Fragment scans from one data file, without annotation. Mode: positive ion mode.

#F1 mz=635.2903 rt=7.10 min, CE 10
mz,intensity
104.098,4
132.847,6
229.291,6
299.754,5
315.030,6
372.073,6
384.171,6
488.298,5
532.164,6
635.289,100

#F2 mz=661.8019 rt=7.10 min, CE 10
mz,intensity
178.226,4
194.776,4
206.141,5
249.162,5
250.180,6
349.347,4
357.941,5
399.269,4
426.213,6
604.203,4
628.329,5
632.176,5
639.432,5
661.802,100

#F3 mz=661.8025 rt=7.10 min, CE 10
mz,intensity
51.007,6
87.116,6
92.913,5
107.080,7
156.144,7
255.955,6
264.309,6
285.801,6
338.854,6
433.964,6
482.441,6
628.685,6
640.792,6
661.801,100

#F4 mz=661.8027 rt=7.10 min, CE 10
mz,intensity
100.860,6
200.175,5
215.143,5
243.065,6
250.180,9
253.807,4
285.739,5
370.783,5
394.045,5
426.000,6
522.031,6
532.076,5
649.636,6
661.802,100

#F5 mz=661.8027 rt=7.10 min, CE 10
mz,intensity
64.001,3
116.138,3
152.030,3
206.042,5
216.935,3
240.928,3
345.735,3
375.936,3
390.145,3
454.443,3
483.669,3
493.265,3
602.741,3
661.802,100

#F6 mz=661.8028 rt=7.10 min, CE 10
mz,intensity
56.003,5
185.085,4
216.868,4
276.155,4
340.906,4
351.400,4
392.042,4
408.930,4
417.974,6
526.135,5
531.570,5
540.032,5
589.432,5
661.803,100

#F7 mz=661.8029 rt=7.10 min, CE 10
mz,intensity
56.913,5
167.833,5
258.910,5
304.222,6
395.902,5
408.355,5
411.441,5
416.917,5
481.919,6
525.184,5
573.080,5
588.201,5
646.373,5
661.802,100

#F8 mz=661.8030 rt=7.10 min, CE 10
mz,intensity
58.944,4
253.195,6
279.983,6
323.169,5
357.711,5
368.158,7
375.063,5
461.160,5
467.993,6
532.194,6
603.516,5
661.802,100

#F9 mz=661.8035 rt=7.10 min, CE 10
mz,intensity
77.026,5
99.041,5
114.014,5
140.129,5
250.181,13
264.180,4
315.860,5
379.084,6
426.215,6
434.454,5
449.968,4
504.058,5
543.931,5
661.803,100

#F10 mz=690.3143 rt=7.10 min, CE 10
mz,intensity
56.087,7
119.042,6
141.151,7
178.225,17
186.231,7
233.887,7
244.126,7
256.913,7
271.072,7
470.521,7
518.746,7
535.073,9
646.919,7
690.313,100

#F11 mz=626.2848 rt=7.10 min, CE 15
mz,intensity
143.883,4
178.228,7
219.274,4
286.140,5
365.786,3
383.194,10
423.335,3
437.162,4
483.720,4
553.263,9
564.039,4
598.293,4
608.141,4
626.284,100

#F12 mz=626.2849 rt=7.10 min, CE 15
mz,intensity
51.073,2
96.869,2
116.071,3
178.228,3
205.038,2
260.990,2
286.140,6
288.022,3
383.192,8
483.717,3
498.857,2
553.263,6
572.873,2
626.284,100

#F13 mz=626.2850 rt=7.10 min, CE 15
mz,intensity
232.979,2
277.130,6
279.903,2
286.140,8
322.683,2
379.070,2
383.193,7
414.234,2
483.717,3
540.243,2
553.264,8
568.749,2
621.556,2
626.284,100

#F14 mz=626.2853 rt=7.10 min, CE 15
mz,intensity
277.130,4
286.140,9
288.022,4
383.193,8
414.235,4
437.194,2
446.336,3
451.087,4
483.718,6
540.242,4
553.263,5
568.754,3
618.717,3
626.285,100

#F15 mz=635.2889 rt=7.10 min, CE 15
mz,intensity
116.899,5
144.104,5
243.008,5
250.180,7
286.139,10
318.891,5
383.193,9
416.030,5
440.215,12
486.271,5
488.962,5
511.193,6
516.426,5
635.289,100

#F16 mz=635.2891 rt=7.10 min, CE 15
mz,intensity
90.902,6
100.126,6
113.983,6
253.979,7
286.140,10
335.886,6
375.410,6
383.193,9
428.285,6
440.213,12
478.814,6
487.892,6
581.580,6
635.288,100

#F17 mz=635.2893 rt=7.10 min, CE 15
mz,intensity
116.071,7
126.874,7
221.210,8
250.180,7
286.139,13
302.928,7
383.191,8
410.069,8
492.721,7
501.358,7
584.675,7
600.694,7
603.802,7
635.288,100

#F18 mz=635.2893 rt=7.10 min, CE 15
mz,intensity
116.070,6
153.077,5
206.042,8
211.198,5
215.106,5
243.169,6
286.140,15
287.144,5
383.193,12
406.778,5
440.215,5
485.039,5
599.881,7
635.288,100

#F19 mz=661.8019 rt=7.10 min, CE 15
mz,intensity
98.108,5
178.227,13
185.226,5
187.108,8
190.049,5
261.166,5
357.177,6
389.667,5
454.227,6
563.820,5
590.354,5
624.298,5
627.383,5
661.801,100

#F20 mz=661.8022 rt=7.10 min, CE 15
mz,intensity
56.892,4
70.097,4
73.040,4
82.980,4
112.949,4
187.108,8
210.221,4
214.790,5
250.181,4
277.885,4
454.230,5
537.072,5
583.111,4
661.802,100

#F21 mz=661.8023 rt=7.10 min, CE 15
mz,intensity
66.072,2
111.104,2
142.992,2
187.108,13
357.141,3
357.177,8
402.214,2
454.229,7
486.070,5
520.090,3
558.882,3
569.758,3
624.299,4
661.801,100

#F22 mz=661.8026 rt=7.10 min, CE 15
mz,intensity
143.971,4
178.227,12
187.108,9
250.179,5
255.217,4
305.180,4
357.177,7
426.212,6
454.230,6
464.069,4
588.556,4
600.504,4
631.334,4
661.802,100

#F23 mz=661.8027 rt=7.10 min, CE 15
mz,intensity
187.108,9
206.042,6
226.161,4
226.924,4
355.327,4
357.176,6
364.168,4
434.298,4
454.230,6
578.342,4
616.329,4
629.807,4
641.353,4
661.802,100

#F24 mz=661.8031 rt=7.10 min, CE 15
mz,intensity
53.949,6
129.858,6
155.056,6
187.108,9
237.960,6
250.181,10
357.176,8
450.017,6
454.229,7
464.992,6
544.203,6
624.296,8
637.494,6
661.802,100

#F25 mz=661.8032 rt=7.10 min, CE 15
mz,intensity
108.939,3
147.091,2
187.107,8
207.237,2
281.114,3
286.348,3
334.226,3
357.177,6
361.304,2
454.230,6
516.541,3
616.953,3
624.300,5
661.802,100

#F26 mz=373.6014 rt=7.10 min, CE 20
mz,intensity
86.097,19
178.225,8
197.081,100
197.128,9
198.084,8
198.113,9
252.087,6

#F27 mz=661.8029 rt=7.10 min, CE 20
mz,intensity
70.065,16
185.092,13
187.108,100
353.019,10
357.140,9
357.178,38
358.180,11
454.230,48
455.233,11
483.719,19
484.220,9
569.254,8
624.300,13
661.803,58

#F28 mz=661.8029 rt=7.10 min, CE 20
mz,intensity
70.065,12
185.092,12
187.108,100
277.129,22
357.177,57
420.274,7
454.231,49
461.512,7
483.717,21
484.222,7
568.754,9
624.297,15
626.281,14
661.802,90

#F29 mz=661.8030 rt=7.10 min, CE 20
mz,intensity
70.065,10
185.092,8
187.108,96
188.111,6
357.141,8
357.177,48
454.230,37
455.234,7
483.717,16
540.242,14
568.755,7
624.299,17
652.798,11
661.802,100

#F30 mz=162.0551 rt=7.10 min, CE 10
mz,intensity
105.034,1
139.030,1
162.055,100

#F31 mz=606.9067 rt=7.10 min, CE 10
mz,intensity
69.086,3
82.075,2
144.821,3
178.228,4
229.119,3
239.276,2
359.170,2
413.919,3
421.922,2
524.440,2
541.417,3
572.482,2
598.796,2
606.906,100

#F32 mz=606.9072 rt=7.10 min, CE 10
mz,intensity
167.206,5
220.103,7
306.992,5
341.404,6
349.746,6
354.194,7
405.035,7
479.108,6
493.748,6
541.965,6
570.453,7
589.592,6
600.903,6
606.906,100

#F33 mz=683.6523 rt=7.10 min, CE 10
mz,intensity
96.917,3
100.128,3
145.134,4
162.924,3
276.704,3
378.986,3
385.111,4
432.827,3
478.565,3
488.389,3
617.797,3
651.218,4
662.515,3
683.652,100

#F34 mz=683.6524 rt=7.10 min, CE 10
mz,intensity
62.040,7
80.084,8
149.847,8
178.227,29
220.853,7
383.020,8
391.906,7
410.081,7
494.505,7
554.636,7
628.984,9
636.928,7
680.186,7
683.651,100

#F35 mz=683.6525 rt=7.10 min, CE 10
mz,intensity
55.992,3
89.963,4
166.160,4
180.954,4
190.189,4
269.908,4
275.276,4
289.055,4
295.268,3
324.012,4
353.703,4
406.744,3
651.723,3
683.652,100

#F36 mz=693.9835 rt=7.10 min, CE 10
mz,intensity
96.886,4
178.227,11
187.071,5
244.093,22
287.136,6
315.130,100
316.134,16
399.692,12
400.193,5
693.982,31

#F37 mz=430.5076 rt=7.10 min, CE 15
mz,intensity
51.034,4
96.053,4
152.828,4
185.092,8
213.967,4
226.845,3
254.102,7
255.086,15
374.913,4
398.728,4
406.828,70
407.162,38
407.498,11
430.507,100

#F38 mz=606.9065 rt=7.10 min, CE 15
mz,intensity
114.122,6
145.041,7
178.226,10
201.124,38
229.118,12
306.988,8
404.736,6
464.273,6
519.769,6
526.998,9
600.901,12
601.235,14
601.568,8
606.906,100

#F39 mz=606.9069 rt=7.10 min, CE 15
mz,intensity
120.066,12
167.108,5
201.124,46
228.964,5
229.119,17
301.836,5
345.081,8
404.276,5
441.196,5
600.903,24
601.234,21
601.571,9
601.900,6
606.906,100

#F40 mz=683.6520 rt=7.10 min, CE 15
mz,intensity
50.034,8
93.102,8
106.905,8
157.967,8
276.952,7
303.722,9
408.323,9
413.672,9
446.468,8
528.913,9
601.933,8
606.753,9
625.404,8
683.651,100

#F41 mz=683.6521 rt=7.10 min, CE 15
mz,intensity
51.012,2
67.072,3
85.944,3
94.054,3
158.831,3
161.902,2
175.078,3
190.100,3
198.868,2
316.321,3
339.145,3
624.436,4
640.308,3
683.651,100

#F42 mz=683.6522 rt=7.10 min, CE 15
mz,intensity
139.888,4
172.071,4
250.208,4
402.125,5
410.309,4
418.379,4
549.695,4
550.282,4
592.094,4
600.937,4
683.652,100

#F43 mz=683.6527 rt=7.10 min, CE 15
mz,intensity
70.948,4
142.834,4
144.828,5
153.839,4
178.084,5
237.244,4
286.061,4
286.109,4
401.487,5
438.955,4
560.271,5
584.327,4
660.647,5
683.652,100

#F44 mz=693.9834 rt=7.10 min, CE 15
mz,intensity
159.076,5
187.071,10
228.098,5
244.093,46
270.108,4
287.135,10
315.130,100
316.133,6
399.691,13
589.276,11

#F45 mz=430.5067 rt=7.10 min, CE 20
mz,intensity
178.225,12
255.086,7
298.147,10
318.921,6
342.041,12
360.029,7
386.032,22
388.948,10
406.828,100
407.162,65
407.497,16
407.916,11
415.037,7
430.505,19

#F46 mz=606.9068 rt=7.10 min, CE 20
mz,intensity
120.066,19
201.124,100
202.127,6
229.119,20
240.134,6
263.003,4
298.140,5
306.990,8
526.998,12
600.902,15
601.236,12
601.571,6
606.906,49

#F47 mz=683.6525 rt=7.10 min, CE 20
mz,intensity
90.877,4
172.072,7
186.902,4
287.098,7
330.356,4
455.004,4
464.494,5
550.279,5
566.433,4
567.509,5
603.307,5
677.977,10
678.310,5
683.651,100

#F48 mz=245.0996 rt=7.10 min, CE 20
mz,intensity
98.097,1
245.100,100

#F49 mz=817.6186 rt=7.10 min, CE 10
mz,intensity
133.927,5
161.902,3
187.815,3
189.094,4
206.161,4
250.930,4
277.130,6
310.148,3
329.065,4
357.721,2
465.990,4
586.820,3
817.620,100

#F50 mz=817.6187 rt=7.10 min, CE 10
mz,intensity
67.044,12
68.040,12
178.225,25
281.852,14
303.675,14
397.100,12
464.371,14
471.807,13
522.952,17
590.964,13
657.420,14
685.136,16
740.111,13
817.620,100

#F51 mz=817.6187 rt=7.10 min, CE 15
mz,intensity
61.070,5
127.087,6
277.130,20
313.689,5
379.070,10
415.397,6
430.119,6
463.830,5
563.057,5
567.985,5
591.802,6
622.810,6
722.067,5
817.620,100

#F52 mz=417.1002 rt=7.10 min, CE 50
mz,intensity
56.964,10
70.065,23
84.080,18
150.091,10
182.996,15
196.097,22
198.968,11
201.043,30
211.064,18
222.044,12
223.064,16
229.074,22
241.075,100
259.085,45

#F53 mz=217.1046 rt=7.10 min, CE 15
mz,intensity
173.107,1
217.105,100

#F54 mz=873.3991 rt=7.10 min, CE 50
mz,intensity
58.065,100
178.229,5
199.021,5
254.152,4
272.162,82

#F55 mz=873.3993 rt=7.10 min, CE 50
mz,intensity
58.065,100
178.225,10
199.021,5
272.162,86

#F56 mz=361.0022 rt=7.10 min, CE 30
mz,intensity
121.101,5
151.039,6
184.098,5
185.081,5
213.048,15
214.053,12
221.013,14
239.023,100
246.094,7
257.034,35
257.994,14
300.969,5
318.980,47
336.991,8

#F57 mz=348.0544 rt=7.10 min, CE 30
mz,intensity
124.087,5
160.028,11
170.093,4
176.990,6
178.039,8
195.000,65
213.011,93
244.032,14
251.101,5
262.043,100
280.053,33
306.032,7

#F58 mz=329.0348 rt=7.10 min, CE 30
mz,intensity
98.985,7
130.982,7
151.039,7
156.998,17
183.014,8
187.008,27
195.000,12
201.024,60
213.024,56
224.038,13
227.003,18
227.039,39
271.029,100
329.035,18

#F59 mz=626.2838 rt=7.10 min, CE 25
mz,intensity
70.065,68
86.060,14
116.070,48
157.097,12
171.076,17
185.092,14
268.129,11
286.139,88
383.192,100
384.195,14
448.199,16
483.717,25
484.219,11
553.261,20

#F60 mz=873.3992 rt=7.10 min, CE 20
mz,intensity
272.162,9
448.195,100

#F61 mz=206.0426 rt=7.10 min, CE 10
mz,intensity
116.053,2
120.970,1
138.981,1
164.079,1
164.960,2
177.967,8
181.973,1
182.970,4
182.997,1
183.033,1
188.071,1
195.978,1
201.044,2
206.043,100

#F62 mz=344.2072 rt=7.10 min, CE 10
mz,intensity
327.202,2
344.207,100

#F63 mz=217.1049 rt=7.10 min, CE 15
mz,intensity
217.105,100

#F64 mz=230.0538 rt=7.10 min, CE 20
mz,intensity
84.960,1
140.017,2
159.988,2
163.028,1
184.097,1
189.044,1
202.010,3
207.054,1
212.038,1
212.072,1
212.092,3
212.128,1
230.054,100

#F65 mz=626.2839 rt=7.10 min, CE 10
mz,intensity
626.283,100
626.630,2

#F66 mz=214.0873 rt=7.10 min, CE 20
mz,intensity
109.050,2
122.058,6
126.044,2
150.089,49
168.048,2
168.102,2
168.139,4
170.001,3
171.945,7
172.991,5
191.001,19
196.097,3
196.133,9
214.087,100

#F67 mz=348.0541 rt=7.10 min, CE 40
mz,intensity
56.965,11
142.018,10
158.979,12
160.028,11
161.012,4
176.990,58
195.000,100
213.011,16
244.032,11
262.042,8

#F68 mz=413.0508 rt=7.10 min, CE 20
mz,intensity
214.998,22
233.008,63
237.007,58
237.019,34
255.016,22
255.031,25
255.978,25
265.002,47
279.030,100
292.997,75
297.041,29
311.008,30
353.017,26
371.989,28

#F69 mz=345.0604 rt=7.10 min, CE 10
mz,intensity
257.044,100
304.013,7
322.023,7
345.060,24

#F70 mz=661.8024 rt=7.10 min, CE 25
mz,intensity
70.065,33
86.059,6
157.097,7
185.091,8
187.107,100
188.111,6
268.129,5
357.176,42
358.180,5
448.199,6
454.229,39
455.233,6
483.717,13
624.298,10

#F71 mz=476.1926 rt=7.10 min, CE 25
mz,intensity
300.160,54
476.192,100

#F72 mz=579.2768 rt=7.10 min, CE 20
mz,intensity
70.065,4
213.124,9
252.098,7
270.108,9
310.176,74
349.151,12
367.161,36
407.229,100
446.204,6
464.215,9
579.277,16

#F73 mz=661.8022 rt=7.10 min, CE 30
mz,intensity
70.065,68
86.060,13
157.097,8
171.076,11
185.092,6
187.107,100
188.111,7
244.129,7
268.129,9
357.176,33
448.199,9
454.229,35
455.234,6
483.717,7

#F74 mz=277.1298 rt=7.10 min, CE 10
mz,intensity
277.130,100

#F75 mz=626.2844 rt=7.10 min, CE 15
mz,intensity
116.071,2
286.140,10
383.193,8
483.718,4
540.241,1
553.262,8
568.752,1
626.284,100

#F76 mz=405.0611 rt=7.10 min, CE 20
mz,intensity
196.029,10
214.039,12
222.008,7
240.018,52
258.029,62
317.081,17
335.092,97
348.039,7
361.071,25
405.061,100

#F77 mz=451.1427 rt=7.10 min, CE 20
mz,intensity
275.110,100
451.143,48

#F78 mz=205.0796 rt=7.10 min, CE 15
mz,intensity
119.973,2
137.984,1
144.992,2
163.003,3
163.963,1
178.069,1
181.973,2
205.080,100

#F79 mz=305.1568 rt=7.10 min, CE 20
mz,intensity
259.242,1
305.157,100

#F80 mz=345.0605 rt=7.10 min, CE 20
mz,intensity
132.044,94
133.047,12
150.054,16
178.033,13
187.038,11
224.023,10
226.044,8
248.039,15
257.044,100
276.018,24
294.028,10
302.033,10
320.044,15
322.023,10

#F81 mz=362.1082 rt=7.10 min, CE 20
mz,intensity
116.070,9
125.059,4
151.038,10
169.049,100
170.052,5
186.052,7
241.072,7
278.019,9
296.030,6

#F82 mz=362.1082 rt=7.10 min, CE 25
mz,intensity
85.028,6
116.070,10
125.059,14
141.018,5
151.038,14
169.049,100
170.052,5
186.052,7
241.072,9
278.019,6

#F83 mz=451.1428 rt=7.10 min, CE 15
mz,intensity
275.110,44
451.143,100

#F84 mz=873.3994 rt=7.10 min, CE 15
mz,intensity
448.194,100

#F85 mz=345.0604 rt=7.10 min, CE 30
mz,intensity
132.044,100
133.047,11
178.033,7
187.038,4
206.012,14
215.996,7
224.023,25
234.007,7
260.022,5
276.018,10
294.028,4

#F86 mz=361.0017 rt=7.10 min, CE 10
mz,intensity
185.021,9
185.081,5
196.096,7
281.010,7
300.970,4
318.979,32
336.990,8
337.951,5
361.001,100

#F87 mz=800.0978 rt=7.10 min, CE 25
mz,intensity
196.061,7
251.981,14
252.979,83
269.991,54
270.989,88
284.021,6
310.000,13
328.011,23
329.010,6
373.000,17
404.042,10
429.011,14
447.034,9
448.033,100

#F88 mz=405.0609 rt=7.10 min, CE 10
mz,intensity
229.107,2
335.091,1
361.070,3
364.013,1
405.061,100

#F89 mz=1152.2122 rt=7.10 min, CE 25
mz,intensity
252.019,9
294.029,23
322.024,5
350.019,18
372.040,4
410.040,33
429.061,100

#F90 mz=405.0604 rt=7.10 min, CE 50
mz,intensity
56.965,10
70.065,7
83.976,22
101.986,11
139.007,8
157.017,16
166.018,14
167.002,10
175.028,10
185.012,10
196.028,100
214.039,57
229.097,8
240.018,7

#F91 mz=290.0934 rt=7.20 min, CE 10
mz,intensity
290.093,100
290.138,5

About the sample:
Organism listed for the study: Homo sapiens
Title: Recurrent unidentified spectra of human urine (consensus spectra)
